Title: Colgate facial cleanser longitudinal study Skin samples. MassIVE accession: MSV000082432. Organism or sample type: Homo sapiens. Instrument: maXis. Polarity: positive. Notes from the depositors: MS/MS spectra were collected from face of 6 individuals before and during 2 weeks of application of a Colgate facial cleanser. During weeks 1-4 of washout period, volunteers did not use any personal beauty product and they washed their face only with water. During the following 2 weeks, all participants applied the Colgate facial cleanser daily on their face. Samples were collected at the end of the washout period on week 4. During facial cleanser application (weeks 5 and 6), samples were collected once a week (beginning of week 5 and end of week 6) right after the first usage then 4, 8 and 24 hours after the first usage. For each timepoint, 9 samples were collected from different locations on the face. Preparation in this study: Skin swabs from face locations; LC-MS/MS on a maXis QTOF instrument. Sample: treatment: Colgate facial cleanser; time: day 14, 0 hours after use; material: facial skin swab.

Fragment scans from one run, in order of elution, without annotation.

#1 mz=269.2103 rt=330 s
strong (>30%): 269.2142
medium (5-30%): 91.0533 103.0720 119.0903 121.1054 169.1606 193.1870 200.1756 209.1763 211.2030 215.1757 222.1117 228.1011 251.2037

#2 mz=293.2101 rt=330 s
strong (>30%): 293.2064
medium (5-30%): 189.1304 247.2047 248.2241 275.2022 291.1879 291.3118
weak (<5%): 213.0153

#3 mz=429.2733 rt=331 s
strong (>30%): 429.2743
medium (5-30%): 135.1159 139.0496 187.1142 248.2428 252.0921 268.0132 269.1963 273.1819 345.2935 361.2078 410.3371 414.2935 427.2866

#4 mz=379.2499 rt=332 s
strong (>30%): 379.2454
medium (5-30%): 128.9647 135.1050 159.0735 178.1665 189.1333 279.2000 306.1524 316.1808 332.2176 343.1729 363.2603 363.2891 377.3220

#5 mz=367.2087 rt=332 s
strong (>30%): 367.2095
medium (5-30%): 93.0714 99.0435 101.0680 138.1472 229.1934 248.0412 263.0905 268.1476 273.1852 277.2144 349.2262 365.1373 365.2381

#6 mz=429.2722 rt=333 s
strong (>30%): 429.2740
medium (5-30%): 125.0978 163.1092 181.1242 188.0715 205.0922 209.1487 278.2277 312.2455 359.1600 361.2210 373.2139 411.2767 427.2552

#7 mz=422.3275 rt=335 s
strong (>30%): 422.3311
medium (5-30%): 87.0605 141.1711 158.1194 170.1165 203.1841 205.1214 209.1939 217.1646 257.0130 312.2968 362.3099 376.3314 420.2681

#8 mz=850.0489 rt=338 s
strong (>30%): 808.0024 850.0435
medium (5-30%): 227.9238 471.9506 543.9536 563.9678 675.9858 809.0065
weak (<5%): 236.9598 359.9521 523.9560 810.0211

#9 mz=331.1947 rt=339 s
strong (>30%): 106.0501 109.0989 139.0695 161.0988 261.2569 271.1991 283.2303 296.2962 311.2257 314.2628 314.2972 315.2420 315.2867 329.2558

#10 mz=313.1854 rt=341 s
strong (>30%): 85.1066 91.0578 93.0688 97.1010 121.0697 125.9829 149.0586 185.0258 212.1397 215.1853 236.2412 269.2676 293.2124 296.2993

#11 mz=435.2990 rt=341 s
strong (>30%): 418.2801 435.3031
medium (5-30%): 107.0871 130.0665 144.0915 154.0679 182.0947 188.0723 194.0982 205.0961 230.1210 243.1191 321.9244 405.1482

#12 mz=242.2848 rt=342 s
strong (>30%): 242.2884
medium (5-30%): 85.1031 109.0744 223.1689 223.2090
weak (<5%): 227.1246

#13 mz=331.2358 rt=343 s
strong (>30%): 271.2021
medium (5-30%): 83.0282 163.1092 205.1940 249.2094 253.2165 272.2079 273.1264 273.2111 295.2333 315.2490 331.2333
weak (<5%): 210.1209 314.2193

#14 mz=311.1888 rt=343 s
strong (>30%): 293.2140
medium (5-30%): 85.1019 99.1143 108.0972 114.1344 143.0040 193.1237 209.1673 211.1355 251.1705 252.1372 294.2166 295.1717 295.2366

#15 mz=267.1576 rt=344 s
strong (>30%): 267.1558
medium (5-30%): 96.0930 97.0636 109.1021 171.1423 217.1991 223.2047 235.1738 250.2530 251.2004

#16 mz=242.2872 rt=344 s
strong (>30%): 242.2857
medium (5-30%): 165.1591 186.1602 189.1637 201.1765 207.1388 223.2073 225.1904
weak (<5%): 95.0870 143.1054

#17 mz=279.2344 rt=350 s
strong (>30%): 279.2341
medium (5-30%): 109.1037 117.0669 123.1142 137.1383 166.0884 177.1244 179.1027 219.1788 255.1220 263.1945 263.2297 277.1245 277.1924

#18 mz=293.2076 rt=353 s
strong (>30%): 293.2086
medium (5-30%): 93.0713 135.0793 151.0933 220.2218 229.1902 231.2147 261.2256 275.2155 275.2460 276.2713 291.1895

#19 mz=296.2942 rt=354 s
strong (>30%): 296.2978
medium (5-30%): 95.0856 110.0535 143.1064 189.0383 223.1697 239.2277 252.1402 259.2135 261.2234 277.2243 279.1938 279.2315 280.2299

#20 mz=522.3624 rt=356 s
strong (>30%): 184.0751
medium (5-30%): 125.1048 165.0933 170.0646 183.1055 185.0804 212.1359 243.1834 251.1654 259.0922 309.2319 329.1383 341.2780 487.3452

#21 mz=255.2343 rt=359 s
strong (>30%): 135.1182 149.1343 157.1246 219.2127 220.2146 237.2197
medium (5-30%): 97.0971 113.1284 137.1343 139.1104 162.1313 171.1825 214.2113 255.2306

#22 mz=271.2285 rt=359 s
strong (>30%): 99.0804 111.1141 128.0725 129.0968 139.0760 161.1295 172.1469 211.2068 217.1955 226.2567 229.2171 234.1901 247.2222 254.2416

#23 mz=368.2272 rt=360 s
strong (>30%): 327.2016 345.2117
medium (5-30%): 91.0543 157.1251 171.0136 223.0453 229.1941 255.1148 271.1399 328.2049 346.2145 351.1411 366.2141 366.2963

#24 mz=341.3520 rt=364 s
strong (>30%): 296.2970 341.3568
medium (5-30%): 105.0350 106.0534 163.0768 219.2097 297.2993 299.3006 339.1629 339.2585
weak (<5%): 85.1008 149.1369 251.2398 323.2657

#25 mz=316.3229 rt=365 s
strong (>30%): 97.1057 149.0626 316.3242
medium (5-30%): 119.0906 120.9571 167.1090 175.1399 207.2029 227.1929 281.2529 296.2875 298.3137 299.1998 314.2919

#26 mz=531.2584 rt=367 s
strong (>30%): 531.2598
medium (5-30%): 133.0879 411.3112 529.3500
weak (<5%): 117.0957 127.0758 136.0485 170.1203 291.2691 293.2120 304.1900 413.2606 486.5081 528.3818

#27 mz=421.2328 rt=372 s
strong (>30%): 421.2361
medium (5-30%): 153.1280 156.0792 167.1075 197.1280 286.1085 321.1559 351.2715 359.0626 374.2475 402.1302 419.1856 419.2489 419.2752

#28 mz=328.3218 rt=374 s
strong (>30%): 280.2965 310.3067 328.3236
medium (5-30%): 117.0508 123.1165 131.0833 207.1790 221.1544 268.2833 269.1556 282.1451 309.1737 311.2694 311.3297

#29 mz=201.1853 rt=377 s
strong (>30%): 201.1868
medium (5-30%): 89.0569 163.1473 177.9784
weak (<5%): 117.0913

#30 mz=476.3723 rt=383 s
strong (>30%): 89.0612 91.0534 473.3492 474.3288 476.3787
medium (5-30%): 110.1049 123.1147 211.0759 227.1185 255.2225 280.2260 299.2658 449.1570 472.1797

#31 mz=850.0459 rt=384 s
strong (>30%): 808.0053 850.0549
medium (5-30%): 228.9109 319.9215 359.9353 543.9583 563.9685 675.9725 695.9807 809.0111
weak (<5%): 197.1272 227.9298 372.9930 441.9790

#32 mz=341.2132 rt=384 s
strong (>30%): 117.0563 119.0751 159.0134 185.0304 279.2357 293.2082 294.3109 296.2980 306.2863 307.2657 311.2342 317.1849 324.2860 339.2977

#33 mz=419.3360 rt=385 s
strong (>30%): 175.1519 299.2732 359.3080 360.3100
medium (5-30%): 81.0695 121.0951 130.0520 161.1353 163.1445 177.1655 183.1551 240.8921 291.2438 300.2792

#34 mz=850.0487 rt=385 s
strong (>30%): 807.9958 850.0407
medium (5-30%): 171.1735 209.1552 243.9425 324.3219 451.9424 563.9637 655.9722 675.9938 694.0132 809.0071
weak (<5%): 263.0737 848.5381

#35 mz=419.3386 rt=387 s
strong (>30%): 80.0600 97.0968 175.1540 177.1145 182.0895 226.1486 273.2249 291.2373 299.2708 300.2837 359.3044 377.1808 417.2634 417.3001

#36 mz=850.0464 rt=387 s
strong (>30%): 807.9993
medium (5-30%): 189.9464 283.1993 299.9300 351.1872 427.3999 543.9763 544.9541 655.9605 675.9765 809.0013 810.0165 848.4976 850.0460

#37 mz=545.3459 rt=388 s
strong (>30%): 329.2056 529.3741 543.3859 545.3440
medium (5-30%): 117.0927 128.0727 177.1634 195.1384 214.1395 295.1557 330.2233 345.1981 387.2522 543.3136

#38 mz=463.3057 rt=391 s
strong (>30%): 463.3029
medium (5-30%): 99.0458 133.0886 143.1091 168.0662 183.1023 217.0995 263.2039 308.3116 370.7470 441.3062 461.3055 461.3546 461.3793

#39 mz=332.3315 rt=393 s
strong (>30%): 332.3341
medium (5-30%): 91.0559 109.0999 111.0832 119.0720 151.1541 212.2523 240.2668 291.1189 330.3491
weak (<5%): 233.1496 237.1419 241.2807 244.2084

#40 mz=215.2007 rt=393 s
strong (>30%): 215.2026
medium (5-30%): 95.0845 97.0674 101.0600 173.1524 179.1767 181.1579 181.1861
weak (<5%): 82.0736 126.0970 129.0961 172.9693 175.1503

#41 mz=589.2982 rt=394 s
strong (>30%): 589.3024
weak (<5%): 83.0515 110.0798 125.0986 279.0785 305.2164 376.2207 378.2879 458.3104 464.3090 469.3518 509.3431 587.3285 587.3834

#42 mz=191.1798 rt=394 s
strong (>30%): 191.1813
medium (5-30%): 135.1175 167.9640

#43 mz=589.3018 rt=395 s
strong (>30%): 589.2967
weak (<5%): 151.1136 222.1326 293.2123 299.1236 321.2489 339.1543 361.1825 387.2209 469.3423 471.3074 509.3954 516.4098 587.4075

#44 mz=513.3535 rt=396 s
strong (>30%): 513.3568
medium (5-30%): 153.0957 327.2026 413.3045 511.3128 511.3444
weak (<5%): 147.1264 235.1090 247.1190 380.2598 397.1849 398.2931 494.3438 496.3046

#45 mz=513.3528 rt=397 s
strong (>30%): 513.3535
medium (5-30%): 397.2646 511.3497
weak (<5%): 89.0616 99.0464 134.0889 265.1380 268.1782 345.2442 395.2381 398.2695 439.2844 453.3018 496.2787

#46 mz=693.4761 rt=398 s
strong (>30%): 693.4835
medium (5-30%): 614.5027 691.4500
weak (<5%): 137.0963 147.1202 170.0760 189.1275 227.1702 243.1727 324.1656 369.2657 377.2379 395.2299 409.1836

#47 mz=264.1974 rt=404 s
strong (>30%): 264.1982
medium (5-30%): 121.1010 137.0511 152.0747 173.0198 205.1990 245.2247
weak (<5%): 127.0832 193.1187 211.0091 247.0264

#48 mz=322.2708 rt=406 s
strong (>30%): 322.2693
medium (5-30%): 95.0847
weak (<5%): 103.0530 105.0719 123.1219 155.1382 193.1260 225.9875 236.2074 265.2457 295.2847 303.2696

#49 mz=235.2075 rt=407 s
strong (>30%): 235.2083
medium (5-30%): 121.0932 133.1055 137.1332 153.1276 177.1717 179.1082 217.2000
weak (<5%): 175.1520

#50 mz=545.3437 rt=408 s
strong (>30%): 329.2086 330.2073 545.3429
medium (5-30%): 123.0802 233.1483 243.1759 259.1310 331.2134 343.2259 369.2361 371.2237 387.2518 430.2676 542.4227

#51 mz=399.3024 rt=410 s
strong (>30%): 339.2657 399.3052
medium (5-30%): 293.2023 340.2677 397.2759
weak (<5%): 83.0209 107.0739 133.0854 176.1490 209.1876 256.1749 256.2414 259.1850 346.2022

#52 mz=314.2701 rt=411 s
strong (>30%): 76.0412 83.0883 133.1003 147.1252 149.0614 165.1252 215.1801 233.1950 239.2313 245.2392 297.2554 301.1907 312.3632 314.2716

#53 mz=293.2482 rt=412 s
strong (>30%): 95.0874 124.1214 293.2500
medium (5-30%): 107.0948 109.1022 115.0798 125.0641 137.0950 138.0961 139.1159 209.1527 234.1065 243.2164 261.2282

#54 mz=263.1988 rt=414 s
strong (>30%): 131.0835 167.1064 245.2344

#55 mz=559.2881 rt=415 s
strong (>30%): 559.2915
weak (<5%): 199.0974 225.1112 239.0913 299.2846 351.2456 435.3109 439.3409 440.3390 455.3327 479.3300 480.3323 516.2674 557.3964

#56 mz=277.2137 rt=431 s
strong (>30%): 166.0878 277.2169
medium (5-30%): 138.0548 151.0639
weak (<5%): 159.1094 204.1381 233.1371 243.1237 271.7533 275.2431

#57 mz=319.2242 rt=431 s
strong (>30%): 319.2254
medium (5-30%): 111.0855 119.0859 131.0829 157.0919 237.2200 238.2288 275.2041 277.2115 278.2339 301.2619 317.1300 317.1596 317.2377

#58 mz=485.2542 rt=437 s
strong (>30%): 485.2511
medium (5-30%): 136.1199 151.1437 195.1186 202.1048 225.2208 251.0779 265.1859 331.2194 418.3145 424.3136 482.3615 482.4250 483.3538

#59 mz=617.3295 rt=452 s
strong (>30%): 617.3332
medium (5-30%): 497.3815 498.3752 537.4285 615.4137
weak (<5%): 136.1250 239.0902 265.1644 295.1288 317.1691 349.1957 513.3655 537.3794 538.4369

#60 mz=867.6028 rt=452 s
strong (>30%): 867.5947
weak (<5%): 178.1232 308.1278 308.1951 405.3149 472.2023 481.3571 497.3630 520.3699 545.3309 790.4948 863.6696 864.6617 865.5847
